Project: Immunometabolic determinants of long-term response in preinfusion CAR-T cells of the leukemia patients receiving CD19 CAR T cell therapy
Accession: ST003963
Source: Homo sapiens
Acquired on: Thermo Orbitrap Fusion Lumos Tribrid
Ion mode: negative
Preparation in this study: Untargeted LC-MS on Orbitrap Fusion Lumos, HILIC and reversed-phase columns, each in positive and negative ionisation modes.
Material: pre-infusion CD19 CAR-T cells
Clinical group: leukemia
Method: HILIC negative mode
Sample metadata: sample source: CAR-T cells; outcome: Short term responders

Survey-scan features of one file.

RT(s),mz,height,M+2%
2,249.9702,2.0e5,-
2,339.9043,1.7e5,-
2,346.8718,1.2e5,-
2,148.9067,4.3e4,-
3,139.9990,2.8e5,-
3,125.9000,2.6e5,-
3,101.0608,2.5e5,-
3,87.0452,1.8e5,-
3,162.9138,1.5e5,-
3,121.0444,1.3e5,-
3,113.9942,1.0e5,-
3,103.9568,9.1e4,-
3,157.1235,8.9e4,-
3,127.8974,8.8e4,-
3,284.2676,6.9e4,-
3,129.0922,5.6e4,-
3,127.0032,5.4e4,-
3,146.0248,4.7e4,-
3,140.9943,3.4e4,-
3,133.0142,3.3e4,-
3,205.8665,3.2e4,-
3,114.9493,2.9e5,-
3,129.0306,1.3e5,-
3,239.9130,6.1e4,-
3,290.0886,5.5e4,-
3,286.8883,5.0e4,-
3,143.1078,4.6e4,-
3,164.0214,4.6e4,-
3,315.8937,4.2e4,-
3,153.0557,3.9e4,-
3,293.0028,3.5e4,-
3,162.9399,3.3e4,-
3,299.9576,3.3e4,-
3,171.1389,3.2e4,-
4,316.8901,1.4e5,-
4,292.9457,1.2e5,-
4,201.6863,1.2e5,-
4,257.9471,1.0e5,-
4,237.9163,9.9e4,-
4,139.0149,9.7e4,-
4,202.0345,8.2e4,-
4,202.4765,7.4e4,-
4,257.9605,7.2e4,-
4,243.9167,5.5e4,-
4,432.9536,4.8e4,-
4,196.9035,4.5e4,-
4,89.8136,4.3e4,-
4,74.0247,3.9e4,-
4,264.9680,3.9e4,-
4,257.9387,3.8e4,-
4,144.0303,3.4e4,-
4,142.0145,3.3e4,-
4,244.9312,2.9e4,-
4,202.0550,2.0e5,-
4,202.0994,1.6e5,-
4,111.0089,1.6e5,-
4,289.0868,1.2e5,-
4,132.8679,1.1e5,-
4,220.8870,9.8e4,-
4,96.0091,9.7e4,-
4,221.0307,8.6e4,-
4,222.8842,4.7e4,-
4,120.0166,4.1e4,-
4,236.9182,2.9e4,-
4,197.0214,2.9e4,-
5,316.9820,5.6e4,-
5,127.0037,5.1e4,-
5,163.0036,3.5e4,-
5,201.9070,2.0e5,-
5,127.0150,1.9e5,-
5,76.9700,8.4e4,-
5,118.0047,6.6e4,-
5,153.0307,6.5e4,-
5,135.0506,6.4e4,-
5,156.0302,4.8e4,-
5,192.9116,4.4e4,-
5,197.0431,4.0e4,-
5,243.0059,2.9e4,-
6,99.0088,2.3e5,-
6,158.9452,1.4e5,-
6,112.9901,1.2e5,-
6,197.0610,6.0e4,-
6,83.0502,4.3e4,-
6,150.1012,3.7e4,-
6,170.0458,3.1e4,-
6,155.0350,3.0e4,-
6,88.0040,3.0e5,-
6,103.0150,2.8e5,-
6,95.0251,2.7e5,-
6,83.0251,1.8e5,-
6,113.0244,1.6e5,-
6,112.0041,1.6e5,-
6,124.0040,1.3e5,-
6,109.9997,1.2e5,-
6,122.0329,1.2e5,-
6,117.0557,1.2e5,-
6,310.9020,1.1e5,-
6,201.6832,1.1e5,-
6,118.0298,8.9e4,-
6,120.0568,8.5e4,-
6,137.0357,8.3e4,-
6,201.3522,7.7e4,-
6,202.8094,7.2e4,-
6,123.0200,7.0e4,-
6,123.0088,6.9e4,-
6,151.0402,6.3e4,-
6,113.0357,6.0e4,-
6,97.0295,5.4e4,-
6,141.0557,5.4e4,-
6,111.0452,4.9e4,-
6,149.0609,4.7e4,-
6,163.0400,4.2e4,-
6,293.8909,4.1e4,-
6,139.0400,4.0e4,-
6,336.8985,3.5e4,-
6,157.0620,3.5e4,-
6,127.9990,3.4e4,-
6,92.9281,3.0e4,-
6,80.0016,2.8e4,-
7,236.9528,1.7e5,-
7,292.8913,1.7e5,-
7,195.9061,1.5e5,-
7,272.8831,1.4e5,-
7,202.0433,9.3e4,-
7,311.9746,8.0e4,-
7,280.9973,6.9e4,-
7,173.0041,5.4e4,-
7,314.9281,5.3e4,-
7,275.0358,4.5e4,-
7,112.9817,4.0e4,-
7,297.9590,3.8e4,-
7,276.9313,3.8e4,-
7,309.1707,3.1e4,-
7,211.1340,2.9e4,-
7,141.0920,2.9e4,-
7,278.9872,2.9e4,-
8,233.9242,1.3e5,-
8,234.9215,9.3e4,-
8,287.9754,7.8e4,-
8,149.0244,1.0e5,-
8,115.0150,9.6e4,-
8,166.0509,6.3e4,-
8,334.9384,6.1e4,-
8,300.9681,3.0e4,-
9,179.0381,2.9e5,-
9,135.0451,1.9e5,-
9,113.9943,1.3e5,-
9,202.1024,1.1e5,-
9,202.0370,6.4e4,-
9,105.0379,4.4e4,-
9,199.0362,3.8e4,-
9,184.0614,2.9e4,-
9,158.9120,1.6e5,-
9,141.0306,9.3e4,-
9,234.9758,7.4e4,-
9,198.9546,5.9e4,-
9,258.9207,3.1e4,-
9,130.0510,2.8e4,-
10,258.9577,5.3e4,-
10,126.0560,2.8e4,-
10,111.0201,2.7e5,-
10,86.0077,7.9e4,-
10,143.0462,4.8e4,-
10,94.9950,4.2e4,-
10,98.9756,4.1e4,-
11,409.1083,4.5e4,-
11,127.0766,3.1e4,-
11,135.9510,3.1e4,-
12,291.9886,5.1e4,-
13,116.9306,1.2e5,-
13,103.0401,9.8e4,-
13,116.0099,5.1e4,-
13,208.9346,4.1e4,-
13,178.9838,3.9e4,-
13,169.0507,2.9e4,-
13,202.0995,1.7e5,-
13,202.0486,9.8e4,-
13,323.9610,4.9e4,-
13,168.0302,4.8e4,-
13,162.0421,4.0e4,-
13,288.0183,3.7e4,-
13,157.0256,3.7e4,-
13,102.0278,3.4e4,-
13,183.0413,3.0e4,-
13,235.1207,2.9e4,-
13,101.0357,2.8e4,-
14,102.0098,1.3e5,-
14,94.9720,1.1e5,-
14,178.2914,4.7e4,-
14,284.8633,3.4e4,-
14,202.1151,3.4e4,-
15,80.9743,3.8e4,-
15,243.8995,3.0e4,-
15,142.0202,2.8e4,-
16,130.9574,5.4e4,-
16,155.0463,6.7e4,-
16,121.9441,4.1e4,-
16,197.9939,3.4e4,-
16,85.0074,3.0e4,-
16,126.0310,2.8e4,-
17,112.9895,1.3e5,-
17,158.9466,1.2e5,-
17,288.0089,1.0e5,-
17,158.9463,8.9e4,-
17,85.0059,7.3e4,-
17,85.0067,7.2e4,-
17,135.9500,6.8e4,-
17,202.4756,6.3e4,-
17,135.9487,5.7e4,-
17,198.9908,3.1e4,-
17,130.0591,3.0e4,-
17,236.9713,2.9e4,-
18,92.9749,2.8e5,-
18,214.8796,6.4e4,-
18,156.0051,3.9e4,-
18,189.8577,3.4e4,-
18,302.0548,3.2e4,-
19,117.0193,1.2e5,-
19,177.9032,6.7e4,-
19,187.0610,3.8e4,-
19,94.9807,3.1e5,-
20,158.9314,4.6e4,-
20,142.0411,3.1e4,-
20,227.1647,2.9e4,-
20,95.0251,2.4e5,-
20,116.9240,6.1e4,-
20,112.9814,5.1e4,-
21,94.0298,3.5e4,-
21,288.9757,3.4e4,-
21,315.8333,3.1e4,-
21,163.0035,3.0e4,-
22,213.8796,1.1e5,-
22,141.9376,7.6e4,-
22,202.0405,5.9e4,-
22,138.9875,3.8e4,-
23,131.0350,1.0e5,-
23,312.8228,7.9e4,-
23,202.1087,6.2e4,-
24,178.2919,4.3e4,-
24,215.9596,4.1e4,-
24,201.6860,8.7e4,-
24,215.8767,4.5e4,-
25,94.9807,3.0e5,-
25,97.0659,3.7e4,-
25,153.8686,8.4e4,-
26,232.9753,1.4e5,-
26,268.9421,7.2e4,-
26,117.9324,3.2e4,-
26,187.0979,4.1e4,-
27,94.9806,3.1e5,-
27,112.9901,1.2e5,-
27,85.0066,5.3e4,-
27,135.9511,4.9e4,-
29,135.9501,6.0e4,-
29,135.9504,5.0e4,-
29,168.9995,4.8e4,-
29,235.1208,2.9e4,-
29,158.9466,7.3e4,-
30,116.9724,4.0e4,-
30,202.1057,8.3e4,-
30,112.9815,5.3e4,-
30,255.1967,2.8e4,-
31,127.0036,3.5e4,-
32,158.9314,4.9e4,-
32,202.1161,4.9e4,-
33,112.9810,5.5e4,-
34,119.9470,1.1e5,-
34,202.1024,9.6e4,-
34,201.6821,9.5e4,-
34,116.9242,5.5e4,-
34,197.9636,3.2e4,-
35,94.9807,2.9e5,-
35,109.9421,2.9e5,-
35,263.9496,2.3e5,-
35,227.9730,1.3e5,-
35,113.9943,1.2e5,-
35,186.9335,9.4e4,-
35,372.9718,6.0e4,-
35,244.9758,5.3e4,-
35,191.1077,5.3e4,-
35,288.0182,5.1e4,-
35,155.8658,5.0e4,-
35,199.1347,4.9e4,-
35,220.1471,4.8e4,-
35,203.9728,4.3e4,-
35,269.9155,4.2e4,-
35,193.8804,3.9e4,-
35,277.1839,3.7e4,-
35,398.1236,2.8e4,-
35,263.9397,2.8e5,-
35,139.9381,2.8e5,-
35,184.9380,2.4e5,-
35,118.9269,2.3e5,-
35,160.9115,1.4e5,-
35,111.9375,1.2e5,-
35,143.9914,1.0e5,-
35,162.9560,6.7e4,-
35,171.0776,6.0e4,-
35,136.9422,6.0e4,-
35,268.9630,4.3e4,-
35,144.0454,3.4e4,-
35,169.0256,3.0e4,-
35,200.9121,2.9e4,-
36,129.9895,2.9e4,-
37,156.0014,7.0e4,-
37,264.9400,4.9e4,-
38,100.0040,2.9e5,-
38,112.9885,2.5e5,-
38,202.0582,2.2e5,-
38,113.9943,1.2e5,-
38,202.0486,8.6e4,-
38,74.7357,7.5e4,-
38,79.9572,6.1e4,-
38,89.8136,6.1e4,-
38,74.7370,5.6e4,-
38,187.1342,2.9e4,-
38,105.9605,7.4e4,-
38,178.2917,6.0e4,-
38,90.0097,5.0e4,-
38,156.9986,4.6e4,-
39,98.9491,2.1e5,-
39,118.9269,2.0e5,-
39,253.0830,1.2e5,-
39,100.9461,7.4e4,-
39,116.9248,4.1e4,-
39,180.0340,3.0e4,-
39,144.9919,2.8e4,-
39,101.0244,3.0e5,-
39,138.9408,8.3e4,-
39,85.9996,5.7e4,-
39,291.9697,5.4e4,-
40,202.0417,6.0e4,-
40,241.1441,2.9e4,-
40,111.0201,2.3e5,-
40,265.9468,8.2e4,-
40,116.0100,6.1e4,-
41,94.0047,1.4e5,-
41,101.0244,3.1e5,-
41,441.2030,6.2e4,-
41,136.0404,4.5e4,-
41,71.0138,3.2e4,-
42,164.9513,3.0e4,-
42,116.9239,4.2e4,-
42,202.0376,4.1e4,-
42,124.9840,2.8e4,-
43,111.0201,2.4e5,-
43,249.0226,1.3e5,-
43,262.8814,3.1e4,-
43,127.0036,2.9e4,-
44,100.0040,2.8e5,-
44,202.0548,1.1e5,-
44,116.9340,2.7e5,-
45,94.9807,2.9e5,-
45,195.8756,2.9e4,-
45,112.9890,1.3e5,-
45,135.9509,6.6e4,-
46,421.2268,1.8e5,-
46,321.2102,5.8e4,-
46,298.9630,3.3e4,-
47,337.2055,6.4e4,-
48,279.1633,6.7e4,-
48,145.0870,3.8e4,-
48,465.3044,1.8e5,-
48,168.9894,1.3e5,-
48,309.1736,1.0e5,-
48,197.8084,5.9e4,-
49,212.9788,5.3e4,-
49,278.9871,2.9e4,-
49,227.1646,2.8e4,-
50,400.1221,1.4e5,-
50,698.2874,8.8e4,-
50,671.2686,8.4e4,-
50,202.0351,4.8e4,-
50,115.0037,1.9e5,-
50,485.0689,1.9e5,-
50,717.2747,6.0e4,-
50,353.2002,4.1e4,-
50,222.0766,4.0e4,-
50,259.8161,3.7e4,-
51,250.1447,2.8e5,-
51,255.8220,1.1e5,-
51,257.8190,9.9e4,-
51,341.9659,9.1e4,-
51,637.1749,6.6e4,-
51,213.1493,6.1e4,-
51,195.8110,4.8e4,-
51,160.8683,4.6e4,-
51,290.9969,4.5e4,-
51,288.0182,4.5e4,-
51,148.9066,4.0e4,-
52,101.0244,3.0e5,-
52,165.0408,2.8e5,-
52,146.9084,9.1e4,-
52,405.2647,5.3e4,-
52,149.0096,5.0e4,-
52,225.0074,4.8e4,-
52,443.2479,3.6e4,-
52,130.9313,3.4e4,-
52,112.9922,3.2e4,-
52,166.0408,3.0e4,-
